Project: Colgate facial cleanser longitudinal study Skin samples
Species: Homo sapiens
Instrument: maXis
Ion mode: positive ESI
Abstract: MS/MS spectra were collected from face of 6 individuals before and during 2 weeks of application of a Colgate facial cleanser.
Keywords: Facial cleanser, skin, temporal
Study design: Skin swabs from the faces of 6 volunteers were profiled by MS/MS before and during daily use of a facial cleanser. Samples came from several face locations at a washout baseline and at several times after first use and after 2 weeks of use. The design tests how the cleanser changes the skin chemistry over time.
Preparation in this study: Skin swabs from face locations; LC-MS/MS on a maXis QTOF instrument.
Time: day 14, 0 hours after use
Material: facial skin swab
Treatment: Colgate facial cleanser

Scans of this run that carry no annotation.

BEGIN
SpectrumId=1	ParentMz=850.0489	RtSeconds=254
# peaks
(119.0870,0.06)
(162.0676,0.04)
(179.0626,0.04)
(227.9270,0.05)
(258.9410,0.05)
(411.9411,0.04)
(431.9553,0.10)
(471.9596,0.07)
(563.9765,0.05)
(675.9850,0.13)
(676.9902,0.04)
(808.0087,1.00)
(809.0181,0.09)
(850.0519,0.45)
END

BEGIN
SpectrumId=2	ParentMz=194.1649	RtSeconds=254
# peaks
(88.0415,0.71)
(104.0660,0.39)
(116.0709,1.00)
(175.1142,0.50)
(192.0876,0.21)
END

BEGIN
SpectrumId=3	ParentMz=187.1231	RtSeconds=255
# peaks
(163.1215,0.19)
(187.1252,1.00)
END

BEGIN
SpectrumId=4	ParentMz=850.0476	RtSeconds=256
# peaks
(105.0728,0.06)
(183.0702,0.06)
(319.9312,0.08)
(451.9495,0.05)
(471.9498,0.08)
(481.1931,0.06)
(485.1907,0.06)
(501.0332,0.07)
(655.9923,0.07)
(675.9834,0.20)
(695.9982,0.05)
(808.0011,1.00)
(809.0109,0.15)
(850.0442,0.48)
END

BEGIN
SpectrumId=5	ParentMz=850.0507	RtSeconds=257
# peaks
(254.9671,0.09)
(297.9353,0.05)
(339.1567,0.06)
(381.1695,0.06)
(388.9868,0.11)
(431.9519,0.09)
(480.0163,0.06)
(543.9531,0.09)
(656.0066,0.06)
(675.9781,0.25)
(677.9881,0.06)
(808.0007,1.00)
(808.9937,0.29)
(850.0456,0.52)
END

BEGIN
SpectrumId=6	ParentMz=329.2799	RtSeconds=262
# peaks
(163.1098,0.07)
(226.2145,1.00)
(227.2218,0.13)
(229.1013,0.05)
(235.2009,0.05)
(255.9537,0.05)
(284.2498,0.07)
(293.2036,0.12)
(295.1849,0.07)
(295.2256,0.10)
(301.2415,0.06)
(309.2191,0.06)
(313.1679,0.05)
(329.2797,0.36)
END

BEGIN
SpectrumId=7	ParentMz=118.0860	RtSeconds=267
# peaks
(118.0888,1.00)
END

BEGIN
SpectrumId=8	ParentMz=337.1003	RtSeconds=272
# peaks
(123.0493,0.72)
(219.0618,0.83)
(227.0712,0.49)
(239.2309,1.00)
(275.9656,0.62)
(301.2080,0.59)
(313.1223,0.55)
(335.1841,0.45)
(335.2110,0.42)
(335.3922,0.19)
END

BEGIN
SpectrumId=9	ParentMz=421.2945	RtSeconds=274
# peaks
(120.0206,0.13)
(125.0686,0.22)
(189.1109,0.14)
(213.1582,0.16)
(221.1155,0.15)
(233.1186,0.17)
(234.1117,0.14)
(240.2311,1.00)
(241.2285,0.34)
(262.1554,0.17)
(286.9938,0.16)
(302.9741,0.19)
(369.1670,0.23)
(421.2999,0.33)
END

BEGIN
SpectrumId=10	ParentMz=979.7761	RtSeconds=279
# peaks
(240.2304,1.00)
(241.2336,0.16)
(343.2934,0.45)
(344.2977,0.06)
(685.5782,0.40)
(686.5822,0.16)
(687.5858,0.04)
END

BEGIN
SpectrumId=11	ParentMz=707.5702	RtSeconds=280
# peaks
(240.2313,0.56)
(307.2684,0.10)
(343.2994,0.18)
(362.2643,0.11)
(365.2788,1.00)
(366.2720,0.29)
(368.6743,0.07)
(381.2391,0.09)
(485.3032,0.11)
(537.3548,0.13)
(548.0418,0.04)
(627.3286,0.09)
(671.3691,0.04)
(707.5773,0.36)
END

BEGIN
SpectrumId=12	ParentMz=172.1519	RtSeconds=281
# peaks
(109.1409,0.05)
(115.0880,0.23)
(128.1051,0.31)
(142.1270,1.00)
(143.1244,0.19)
(161.1255,0.34)
(168.1395,0.35)
(169.1459,0.11)
(170.1506,0.05)
END

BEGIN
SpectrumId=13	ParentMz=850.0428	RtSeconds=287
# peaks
(245.9312,0.03)
(246.9158,0.03)
(247.9297,0.03)
(319.9320,0.08)
(320.9136,0.03)
(348.9720,0.03)
(451.9497,0.03)
(543.9579,0.04)
(655.9821,0.05)
(675.9864,0.16)
(676.9742,0.03)
(808.0009,1.00)
(809.0087,0.21)
(850.0505,0.23)
END

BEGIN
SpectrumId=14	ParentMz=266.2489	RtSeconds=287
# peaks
(95.0845,0.69)
(96.0765,0.57)
(110.0628,0.72)
(112.0717,0.69)
(135.0812,1.00)
(171.0898,0.69)
(209.0011,0.22)
(230.2033,0.33)
(249.1453,0.12)
(249.1940,0.49)
END

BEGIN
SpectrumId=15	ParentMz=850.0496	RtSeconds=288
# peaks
(175.9858,0.03)
(227.9285,0.03)
(348.9699,0.04)
(451.9575,0.05)
(543.9529,0.05)
(563.9620,0.05)
(584.0058,0.05)
(675.9805,0.09)
(676.9854,0.03)
(695.9917,0.03)
(808.0035,1.00)
(809.0071,0.17)
(810.0245,0.04)
(850.0510,0.44)
END

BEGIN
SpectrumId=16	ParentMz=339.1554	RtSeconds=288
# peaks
(111.1197,0.97)
(112.1207,1.00)
(125.1320,0.74)
(141.1612,0.44)
(181.0752,0.50)
(187.1487,0.56)
(207.0962,0.85)
(213.0578,0.62)
(247.1758,0.51)
(247.2411,0.71)
(293.2429,0.87)
(297.1201,0.42)
(321.1675,0.68)
(321.2451,0.77)
END

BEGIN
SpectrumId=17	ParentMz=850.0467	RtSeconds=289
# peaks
(245.9378,0.02)
(246.9250,0.02)
(299.9257,0.03)
(451.9534,0.05)
(471.9671,0.03)
(563.9552,0.02)
(563.9914,0.02)
(583.9846,0.03)
(675.9800,0.15)
(676.9827,0.02)
(808.0009,1.00)
(809.0009,0.16)
(809.9948,0.03)
(850.0451,0.43)
END

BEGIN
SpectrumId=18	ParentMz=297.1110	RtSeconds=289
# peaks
(129.1261,0.22)
(142.9318,0.23)
(157.0898,0.15)
(178.0977,0.14)
(201.1646,0.11)
(237.1503,0.16)
(239.1048,0.13)
(257.2400,0.27)
(272.1281,0.17)
(277.2100,0.13)
(278.2168,0.16)
(279.1948,0.10)
(279.2364,0.26)
(297.1070,1.00)
END

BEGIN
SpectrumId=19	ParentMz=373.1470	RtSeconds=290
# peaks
(99.0422,0.18)
(104.9623,0.16)
(195.1447,0.23)
(207.1398,0.17)
(251.1777,0.21)
(269.1493,0.12)
(291.0762,0.16)
(293.2138,0.13)
(327.1172,1.00)
(345.1007,0.13)
(350.1437,0.27)
(352.1837,0.21)
(356.0642,0.13)
(363.1392,0.22)
END

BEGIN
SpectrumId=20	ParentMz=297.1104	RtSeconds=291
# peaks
(95.0840,0.16)
(142.9380,0.15)
(172.1503,0.15)
(175.1282,0.14)
(177.1203,0.07)
(177.1651,0.18)
(196.1104,0.17)
(239.2331,0.10)
(240.1633,0.17)
(257.2440,0.08)
(275.2571,0.16)
(277.2139,0.08)
(279.2281,0.17)
(297.1122,1.00)
END

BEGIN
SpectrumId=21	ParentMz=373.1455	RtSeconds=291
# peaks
(136.9236,0.26)
(154.9296,0.21)
(227.1263,0.15)
(291.1960,0.19)
(307.0950,0.16)
(308.2310,0.17)
(327.1069,1.00)
(339.2954,0.20)
(345.1244,0.15)
(346.1245,0.16)
(354.2336,0.27)
(363.1340,0.15)
(368.1570,0.27)
(369.1360,0.19)
END

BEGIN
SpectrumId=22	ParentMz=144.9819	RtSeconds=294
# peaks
(76.0400,0.14)
(121.9698,0.19)
(144.9809,1.00)
END

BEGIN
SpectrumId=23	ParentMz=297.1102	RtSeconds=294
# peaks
(85.0641,0.11)
(97.0943,0.11)
(142.9435,0.16)
(185.1006,0.10)
(219.2124,0.13)
(239.2290,0.08)
(240.2311,0.66)
(257.2460,0.41)
(261.2221,0.09)
(267.1290,0.10)
(277.2265,0.16)
(279.2343,0.24)
(295.2222,0.10)
(297.1082,1.00)
END

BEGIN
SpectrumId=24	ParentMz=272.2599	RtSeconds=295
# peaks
(123.0437,0.04)
(212.2204,0.06)
(227.1100,0.04)
(240.2390,0.19)
(241.2653,0.04)
(270.2787,0.04)
(272.2616,1.00)
END

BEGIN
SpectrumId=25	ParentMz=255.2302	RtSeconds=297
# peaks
(103.0786,0.47)
(135.1132,0.39)
(181.1597,0.71)
(209.1085,0.39)
(213.1129,0.35)
(227.1245,0.90)
(229.0849,0.51)
(237.2178,1.00)
(239.9212,0.10)
END

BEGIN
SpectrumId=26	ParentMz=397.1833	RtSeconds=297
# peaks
(145.0636,0.27)
(151.1071,0.24)
(156.0787,0.27)
(183.1387,0.28)
(218.0974,0.27)
(227.1453,0.23)
(296.2951,0.22)
(305.1939,0.26)
(336.2451,0.25)
(351.1505,1.00)
(364.2313,0.25)
(371.1609,0.26)
(374.1600,0.25)
(383.2610,0.27)
END

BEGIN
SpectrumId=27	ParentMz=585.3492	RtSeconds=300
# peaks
(95.0845,0.05)
(97.0870,0.05)
(166.1673,0.04)
(171.1383,0.29)
(172.1409,0.06)
(183.1742,1.00)
(184.1863,0.04)
(225.1188,0.04)
(239.2006,0.05)
(277.1695,0.04)
(303.1143,0.04)
(309.1700,0.05)
(310.1832,0.11)
(371.2719,0.04)
END

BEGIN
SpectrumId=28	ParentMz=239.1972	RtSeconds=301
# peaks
(95.0800,0.07)
(97.0616,0.14)
(135.0784,0.05)
(163.0793,0.23)
(239.1955,1.00)
END

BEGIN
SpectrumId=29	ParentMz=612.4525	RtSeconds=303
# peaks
(177.0885,0.06)
(239.1964,0.73)
(240.1975,0.06)
(280.2620,0.65)
(281.2686,0.10)
(283.2664,0.05)
(298.2758,0.31)
(316.2849,1.00)
(317.2849,0.09)
(319.1500,0.09)
(333.1383,0.06)
(338.2674,0.14)
(423.2084,0.07)
(595.0482,0.05)
END

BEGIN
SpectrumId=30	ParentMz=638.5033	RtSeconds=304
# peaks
(197.1904,0.04)
(214.2124,0.03)
(248.1345,0.03)
(251.2591,0.07)
(278.2507,0.06)
(280.2628,0.46)
(281.2673,0.06)
(283.2279,0.04)
(298.1433,0.05)
(298.2726,0.30)
(316.2823,1.00)
(317.2855,0.27)
(327.1946,0.05)
(345.2076,0.09)
END
